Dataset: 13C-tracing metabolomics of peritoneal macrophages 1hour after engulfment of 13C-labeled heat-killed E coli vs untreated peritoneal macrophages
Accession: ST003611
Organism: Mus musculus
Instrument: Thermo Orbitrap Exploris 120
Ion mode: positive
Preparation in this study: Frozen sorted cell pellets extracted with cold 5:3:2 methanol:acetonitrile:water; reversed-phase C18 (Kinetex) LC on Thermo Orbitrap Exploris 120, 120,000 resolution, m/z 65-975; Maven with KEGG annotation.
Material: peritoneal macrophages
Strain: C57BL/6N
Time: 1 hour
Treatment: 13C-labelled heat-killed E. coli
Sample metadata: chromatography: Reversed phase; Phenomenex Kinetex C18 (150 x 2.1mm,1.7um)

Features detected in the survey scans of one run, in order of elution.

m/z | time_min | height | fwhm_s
185.117 | 2.00 | 9.1e4 | 2
195.102 | 2.00 | 8.0e4 | 5
76.039 | 2.00 | 7.6e4 | 3
213.102 | 2.00 | 7.4e4 | 1
758.569 | 2.00 | 7.3e4 | 2
387.274 | 2.01 | 1.2e6 | 2
230.106 | 2.01 | 4.4e5 | 2
443.241 | 2.01 | 2.1e5 | 2
385.834 | 2.01 | 1.7e5 | 9
327.141 | 2.01 | 1.3e5 | 2
415.743 | 2.01 | 1.0e5 | 9
680.414 | 2.01 | 9.9e4 | 14
223.169 | 2.01 | 9.1e4 | 8
333.204 | 2.01 | 9.0e4 | 23
184.073 | 2.01 | 8.7e4 | 12
459.204 | 2.01 | 7.7e4 | 1
391.333 | 2.01 | 7.3e4 | 8
123.081 | 2.01 | 7.3e4 | 2
502.293 | 2.01 | 6.8e5 | 15
526.293 | 2.01 | 3.9e5 | 2
675.544 | 2.01 | 2.4e5 | 11
652.383 | 2.01 | 2.3e5 | 12
369.263 | 2.01 | 2.3e5 | 2
430.748 | 2.01 | 1.4e5 | 8
450.343 | 2.01 | 1.3e5 | 2
406.338 | 2.01 | 9.0e4 | 10
82.537 | 2.01 | 8.5e4 | 4
181.122 | 2.01 | 6.8e4 | 2
302.305 | 2.02 | 5.5e5 | 2
318.300 | 2.02 | 1.3e5 | 1
329.270 | 2.02 | 1.2e5 | 12
225.185 | 2.02 | 1.1e5 | 12
679.475 | 2.02 | 7.0e4 | 3
522.356 | 2.02 | 1.4e6 | 2
288.641 | 2.02 | 1.7e5 | 2
136.022 | 2.02 | 9.3e4 | 1
787.545 | 2.02 | 8.6e4 | 8
580.361 | 2.02 | 8.0e4 | 8
544.338 | 2.02 | 1.8e5 | 3
784.584 | 2.02 | 1.8e5 | 3
760.643 | 2.02 | 8.7e4 | 7
329.316 | 2.02 | 8.4e4 | 1
385.183 | 2.02 | 8.3e4 | 1
500.277 | 2.02 | 7.0e4 | 3
253.264 | 2.03 | 6.2e5 | 2
270.316 | 2.03 | 2.0e5 | 2
261.110 | 2.03 | 1.4e5 | 2
131.035 | 2.03 | 1.1e5 | 5
241.216 | 2.03 | 9.6e4 | 7
69.070 | 2.03 | 8.2e4 | 1
85.076 | 2.03 | 8.0e5 | 2
407.346 | 2.03 | 7.3e5 | 11
385.333 | 2.03 | 2.7e5 | 11
384.325 | 2.03 | 1.1e5 | 11
155.143 | 2.03 | 9.7e4 | 6
505.335 | 2.03 | 8.6e4 | 1
228.196 | 2.04 | 1.2e6 | 2
250.178 | 2.04 | 4.6e5 | 2
282.279 | 2.04 | 2.6e5 | 2
701.560 | 2.04 | 1.9e5 | 25
678.471 | 2.04 | 1.6e5 | 5
191.164 | 2.04 | 1.6e5 | 2
500.380 | 2.04 | 1.4e5 | 2
399.343 | 2.04 | 1.1e5 | 7
300.290 | 2.04 | 1.1e6 | 2
213.146 | 2.04 | 1.0e6 | 2
731.607 | 2.04 | 4.1e5 | 14
480.309 | 2.04 | 3.8e5 | 17
815.694 | 2.04 | 3.3e5 | 14
809.651 | 2.04 | 1.2e5 | 21
758.569 | 2.04 | 1.0e5 | 3
788.548 | 2.04 | 9.3e4 | 7
749.589 | 2.04 | 8.7e4 | 14
284.295 | 2.04 | 8.4e4 | 2
450.322 | 2.04 | 8.4e4 | 1
432.311 | 2.04 | 7.3e4 | 1
774.540 | 2.04 | 6.7e4 | 7
295.191 | 2.04 | 6.6e4 | 1
718.575 | 2.05 | 5.5e5 | 16
785.653 | 2.05 | 3.1e5 | 14
788.672 | 2.05 | 2.7e5 | 12
689.560 | 2.05 | 2.7e5 | 14
357.301 | 2.05 | 2.1e5 | 9
374.326 | 2.05 | 2.0e5 | 1
503.296 | 2.05 | 1.9e5 | 12
479.225 | 2.05 | 1.5e5 | 2
372.311 | 2.05 | 1.4e5 | 1
594.377 | 2.05 | 1.0e5 | 4
340.357 | 2.05 | 9.4e4 | 4
720.554 | 2.05 | 8.6e4 | 10
529.312 | 2.05 | 8.1e4 | 10
273.242 | 2.05 | 7.2e4 | 2
272.258 | 2.05 | 1.3e6 | 2
255.159 | 2.05 | 2.2e5 | 2
223.064 | 2.05 | 1.6e5 | 2
294.240 | 2.05 | 1.4e5 | 2
738.507 | 2.05 | 1.1e5 | 20
800.673 | 2.05 | 1.1e5 | 15
474.270 | 2.05 | 1.0e5 | 2
737.579 | 2.05 | 9.9e4 | 14
584.429 | 2.05 | 9.4e4 | 5
304.300 | 2.06 | 1.3e6 | 2
812.672 | 2.06 | 1.6e5 | 13
135.081 | 2.06 | 1.4e5 | 1
705.592 | 2.06 | 7.8e4 | 5
366.307 | 2.06 | 7.6e4 | 9
279.093 | 2.06 | 1.4e6 | 2
258.279 | 2.06 | 6.7e5 | 2
816.704 | 2.06 | 1.3e5 | 13
342.373 | 2.06 | 9.1e4 | 4
242.284 | 2.06 | 9.0e4 | 2
151.112 | 2.06 | 7.6e4 | 2
530.324 | 2.06 | 7.1e4 | 12
733.594 | 2.06 | 6.6e4 | 8
151.075 | 2.06 | 4.5e5 | 2
213.600 | 2.06 | 4.3e5 | 2
744.591 | 2.06 | 3.7e5 | 20
301.075 | 2.06 | 3.4e5 | 2
704.523 | 2.06 | 3.2e5 | 14
774.602 | 2.06 | 3.2e5 | 19
302.305 | 2.06 | 2.3e5 | 1
81.619 | 2.06 | 1.5e5 | 13
690.507 | 2.06 | 1.1e5 | 16
666.398 | 2.06 | 1.1e5 | 12
760.549 | 2.06 | 8.4e4 | 4
704.579 | 2.06 | 8.2e4 | 10
376.306 | 2.06 | 7.2e4 | 1
466.329 | 2.07 | 1.5e6 | 3
724.528 | 2.07 | 1.4e6 | 21
313.237 | 2.07 | 1.2e6 | 2
203.201 | 2.07 | 3.9e5 | 2
385.167 | 2.07 | 3.0e5 | 2
747.574 | 2.07 | 2.8e5 | 22
790.624 | 2.07 | 2.7e5 | 20
719.579 | 2.07 | 2.5e5 | 15
799.669 | 2.07 | 2.1e5 | 14
192.138 | 2.07 | 2.1e5 | 2
776.639 | 2.07 | 2.1e5 | 13
781.558 | 2.07 | 2.0e5 | 13
277.216 | 2.07 | 2.0e5 | 2
721.595 | 2.07 | 1.7e5 | 14
748.614 | 2.07 | 1.7e5 | 19
759.638 | 2.07 | 1.5e5 | 13
215.164 | 2.07 | 1.5e5 | 2
185.190 | 2.07 | 1.3e5 | 2
700.528 | 2.07 | 1.2e5 | 15
175.112 | 2.07 | 1.1e5 | 1
348.274 | 2.07 | 1.1e5 | 2
165.091 | 2.07 | 1.1e5 | 1
213.185 | 2.07 | 1.0e5 | 2
375.212 | 2.07 | 8.7e4 | 1
283.190 | 2.07 | 8.2e4 | 9
760.540 | 2.07 | 7.5e4 | 8
179.107 | 2.07 | 7.5e4 | 3
369.204 | 2.07 | 7.3e4 | 2
693.563 | 2.07 | 7.0e4 | 10
83.060 | 2.07 | 1.6e6 | 1
398.340 | 2.07 | 7.6e5 | 11
113.071 | 2.07 | 7.0e5 | 1
101.071 | 2.07 | 6.7e5 | 2
128.118 | 2.07 | 5.1e5 | 2
415.211 | 2.07 | 4.0e5 | 2
126.103 | 2.07 | 3.7e5 | 2
811.669 | 2.07 | 2.9e5 | 13
111.092 | 2.07 | 2.4e5 | 2
786.656 | 2.07 | 1.6e5 | 13
239.201 | 2.07 | 1.0e5 | 11
608.393 | 2.07 | 9.4e4 | 6
488.311 | 2.07 | 9.4e4 | 2
90.410 | 2.07 | 8.9e4 | 12
210.185 | 2.07 | 8.7e4 | 2
732.554 | 2.07 | 7.9e4 | 9
185.117 | 2.07 | 7.6e4 | 1
169.159 | 2.07 | 7.1e4 | 5
181.122 | 2.07 | 6.8e4 | 2
787.669 | 2.08 | 5.1e5 | 15
243.195 | 2.08 | 1.1e5 | 14
528.309 | 2.08 | 2.5e5 | 12
423.235 | 2.08 | 1.5e5 | 2
394.338 | 2.08 | 1.4e5 | 9
508.376 | 2.08 | 6.9e4 | 2
438.197 | 2.08 | 6.8e4 | 1
300.290 | 2.09 | 4.3e5 | 2
480.345 | 2.09 | 3.5e5 | 2
255.232 | 2.09 | 2.4e5 | 5
302.296 | 2.09 | 2.1e5 | 1
703.576 | 2.09 | 1.6e5 | 12
750.624 | 2.09 | 1.2e5 | 14
279.156 | 2.09 | 1.1e5 | 2
418.280 | 2.09 | 1.0e5 | 2
440.358 | 2.09 | 1.0e5 | 5
558.421 | 2.09 | 9.5e4 | 2
225.149 | 2.09 | 9.3e4 | 2
424.342 | 2.09 | 9.2e4 | 1
225.196 | 2.09 | 2.0e5 | 2
299.183 | 2.09 | 1.2e5 | 2
478.293 | 2.09 | 8.8e4 | 10
533.718 | 2.09 | 8.7e4 | 4
273.242 | 2.09 | 8.4e4 | 2
323.183 | 2.09 | 7.2e4 | 1
247.227 | 2.09 | 6.6e4 | 1
329.005 | 2.10 | 5.6e5 | 2
311.185 | 2.10 | 5.5e5 | 2
327.008 | 2.10 | 5.1e5 | 2
736.577 | 2.10 | 3.8e5 | 14
743.542 | 2.10 | 2.5e5 | 20
199.181 | 2.10 | 1.4e5 | 2
393.330 | 2.10 | 1.0e5 | 10
530.390 | 2.10 | 9.2e4 | 1
574.417 | 2.10 | 8.8e4 | 1
333.167 | 2.10 | 8.8e4 | 1
403.139 | 2.10 | 7.8e4 | 1
650.440 | 2.10 | 6.9e4 | 9
281.295 | 2.10 | 5.5e5 | 2
298.347 | 2.10 | 4.5e5 | 2
209.154 | 2.10 | 3.6e5 | 2
330.337 | 2.10 | 1.9e5 | 1
772.586 | 2.10 | 1.9e5 | 19
815.637 | 2.10 | 1.3e5 | 23
342.278 | 2.10 | 9.2e4 | 13
253.180 | 2.10 | 6.4e4 | 3
486.364 | 2.11 | 1.2e5 | 1
484.385 | 2.11 | 1.1e5 | 4
760.633 | 2.11 | 8.1e4 | 19
620.393 | 2.11 | 7.8e4 | 5
537.395 | 2.11 | 7.3e4 | 4
571.393 | 2.11 | 1.5e5 | 2
593.406 | 2.11 | 1.2e5 | 1
442.338 | 2.11 | 9.7e4 | 2
452.249 | 2.11 | 8.6e4 | 2
213.149 | 2.11 | 7.9e4 | 1
83.060 | 2.11 | 1.0e6 | 1
458.254 | 2.11 | 9.8e5 | 2
124.087 | 2.11 | 5.5e5 | 3
101.071 | 2.11 | 4.6e5 | 1
549.380 | 2.11 | 4.0e5 | 2
286.310 | 2.11 | 3.3e5 | 2
235.133 | 2.11 | 2.0e5 | 2
703.539 | 2.11 | 1.5e5 | 5
271.188 | 2.11 | 1.4e5 | 2
573.871 | 2.11 | 1.3e5 | 1
454.293 | 2.11 | 1.3e5 | 12
151.112 | 2.11 | 1.1e5 | 2
249.206 | 2.11 | 8.8e4 | 1
822.637 | 2.11 | 6.9e4 | 8
453.167 | 2.12 | 9.7e5 | 2
846.443 | 2.12 | 4.6e5 | 1
281.138 | 2.12 | 4.3e5 | 2
720.591 | 2.12 | 3.1e5 | 20
255.582 | 2.12 | 3.1e5 | 1
235.069 | 2.12 | 2.4e5 | 1
551.857 | 2.12 | 2.4e5 | 2
276.096 | 2.12 | 1.7e5 | 1
295.118 | 2.12 | 1.6e5 | 2
397.201 | 2.12 | 1.6e5 | 2
537.166 | 2.12 | 1.5e5 | 14
867.372 | 2.12 | 1.5e5 | 1
398.312 | 2.12 | 8.2e4 | 2
528.411 | 2.12 | 7.6e4 | 4
851.398 | 2.12 | 6.4e5 | 1
527.366 | 2.12 | 6.4e5 | 2
172.170 | 2.12 | 2.2e5 | 2
177.127 | 2.12 | 2.2e5 | 2
135.081 | 2.12 | 1.5e5 | 1
692.559 | 2.12 | 1.3e5 | 16
299.149 | 2.12 | 1.1e5 | 1
177.055 | 2.12 | 1.1e5 | 1
119.086 | 2.12 | 9.6e4 | 7
149.023 | 2.12 | 8.1e4 | 1
277.177 | 2.12 | 7.6e4 | 2
532.322 | 2.12 | 7.3e4 | 1
821.625 | 2.12 | 7.1e4 | 13
265.104 | 2.12 | 7.0e4 | 1
758.606 | 2.12 | 6.7e4 | 9
505.353 | 2.13 | 1.1e6 | 2
295.190 | 2.13 | 9.2e5 | 2
742.539 | 2.13 | 5.6e5 | 20
507.831 | 2.13 | 5.6e5 | 2
529.844 | 2.13 | 3.6e5 | 2
793.558 | 2.13 | 2.1e5 | 21
255.195 | 2.13 | 1.3e5 | 3
341.353 | 2.13 | 8.6e4 | 2
746.606 | 2.13 | 1.1e6 | 21
84.510 | 2.13 | 5.6e5 | 20
730.539 | 2.13 | 4.0e5 | 19
716.523 | 2.13 | 3.5e5 | 17
84.621 | 2.13 | 2.6e5 | 19
813.622 | 2.13 | 1.7e5 | 18
99.014 | 2.13 | 1.5e5 | 4
773.626 | 2.13 | 1.5e5 | 21
732.590 | 2.13 | 1.3e5 | 20
219.138 | 2.13 | 1.2e5 | 1
510.309 | 2.13 | 1.1e5 | 2
385.346 | 2.13 | 9.9e4 | 6
381.330 | 2.13 | 7.9e4 | 20
706.575 | 2.13 | 7.8e4 | 13
267.268 | 2.13 | 7.3e4 | 23
474.826 | 2.13 | 6.5e4 | 1
463.805 | 2.14 | 1.4e6 | 2
400.342 | 2.14 | 1.2e6 | 2
485.818 | 2.14 | 1.0e6 | 2
371.327 | 2.14 | 6.5e5 | 2
746.571 | 2.14 | 5.9e5 | 24
201.185 | 2.14 | 4.1e5 | 2
780.555 | 2.14 | 3.2e5 | 15
87.401 | 2.14 | 3.0e5 | 19
745.594 | 2.14 | 2.1e5 | 12
488.297 | 2.14 | 2.0e5 | 2
726.543 | 2.14 | 1.8e5 | 20
904.622 | 2.14 | 1.7e5 | 2
774.635 | 2.14 | 1.5e5 | 15
183.174 | 2.14 | 1.4e5 | 5
416.396 | 2.14 | 1.4e5 | 2
87.512 | 2.14 | 1.3e5 | 18
378.212 | 2.14 | 1.1e5 | 1
702.563 | 2.14 | 1.0e5 | 15
773.590 | 2.14 | 1.0e5 | 11
367.335 | 2.14 | 9.6e4 | 7
165.164 | 2.14 | 8.4e4 | 2
87.625 | 2.14 | 7.0e4 | 18
764.559 | 2.14 | 6.9e4 | 15
402.358 | 2.14 | 1.3e6 | 1
784.584 | 2.14 | 2.8e5 | 7
466.283 | 2.14 | 2.7e5 | 2
279.232 | 2.14 | 1.6e5 | 20
441.792 | 2.15 | 1.5e6 | 2
332.331 | 2.15 | 1.3e6 | 2
373.295 | 2.15 | 7.4e5 | 2
444.269 | 2.15 | 2.8e5 | 2
763.596 | 2.15 | 2.5e5 | 19
865.550 | 2.15 | 1.6e5 | 2
622.408 | 2.15 | 8.7e4 | 12
816.569 | 2.15 | 1.1e6 | 2
391.305 | 2.15 | 7.6e5 | 2
860.594 | 2.15 | 4.5e5 | 2
422.256 | 2.15 | 4.4e5 | 2
792.554 | 2.15 | 4.3e5 | 20
812.617 | 2.15 | 3.4e5 | 18
355.284 | 2.15 | 3.3e5 | 2
772.623 | 2.15 | 2.8e5 | 19
454.374 | 2.15 | 2.0e5 | 3
408.332 | 2.15 | 1.9e5 | 4
137.133 | 2.15 | 1.6e5 | 2
481.312 | 2.15 | 1.4e5 | 6
459.329 | 2.15 | 1.2e5 | 5
770.048 | 2.15 | 9.2e4 | 3
383.259 | 2.15 | 9.0e4 | 12
305.172 | 2.15 | 9.0e4 | 1
798.600 | 2.15 | 8.6e4 | 13
343.286 | 2.15 | 8.0e4 | 9
578.427 | 2.15 | 7.8e4 | 1
243.195 | 2.15 | 7.1e4 | 1
397.765 | 2.15 | 9.2e5 | 2
777.498 | 2.15 | 6.7e5 | 2
395.288 | 2.15 | 4.1e5 | 2
821.524 | 2.15 | 3.7e5 | 2
814.634 | 2.15 | 2.3e5 | 20
250.119 | 2.15 | 2.2e5 | 1
408.293 | 2.15 | 2.1e5 | 1
343.267 | 2.15 | 2.0e5 | 6
206.190 | 2.15 | 1.0e5 | 1
608.227 | 2.15 | 8.4e4 | 1
459.280 | 2.15 | 7.7e4 | 2
110.071 | 2.16 | 7.5e5 | 3
426.358 | 2.16 | 5.4e5 | 2
101.071 | 2.16 | 4.6e5 | 3
111.092 | 2.16 | 3.5e5 | 3
400.243 | 2.16 | 3.1e5 | 2
370.368 | 2.16 | 2.7e5 | 1
498.400 | 2.16 | 1.2e5 | 5
76.039 | 2.16 | 1.1e5 | 2
375.752 | 2.16 | 1.1e5 | 2
415.254 | 2.16 | 1.1e5 | 3
85.839 | 2.16 | 9.4e4 | 1
775.638 | 2.16 | 7.8e4 | 17
733.472 | 2.16 | 1.2e6 | 2
128.118 | 2.16 | 4.9e5 | 2
283.175 | 2.16 | 4.3e5 | 4
126.103 | 2.16 | 4.1e5 | 3
327.201 | 2.16 | 3.4e5 | 4
371.228 | 2.16 | 2.1e5 | 2
378.230 | 2.16 | 1.9e5 | 1
304.617 | 2.16 | 1.8e5 | 2
410.348 | 2.16 | 1.6e5 | 3
80.947 | 2.16 | 1.6e5 | 2
212.201 | 2.16 | 1.5e5 | 1
349.295 | 2.16 | 1.2e5 | 5
371.277 | 2.16 | 1.0e5 | 5
256.227 | 2.16 | 9.6e4 | 1
129.066 | 2.16 | 7.6e4 | 2
428.373 | 2.17 | 2.8e5 | 2
752.559 | 2.17 | 2.6e5 | 21
76.055 | 2.17 | 2.5e5 | 2
747.535 | 2.17 | 2.5e5 | 3
770.607 | 2.17 | 2.0e5 | 16
327.271 | 2.17 | 1.3e5 | 20
504.309 | 2.17 | 1.2e5 | 12
415.303 | 2.17 | 1.0e5 | 5
76.605 | 2.17 | 9.1e4 | 1
76.166 | 2.17 | 7.8e4 | 1
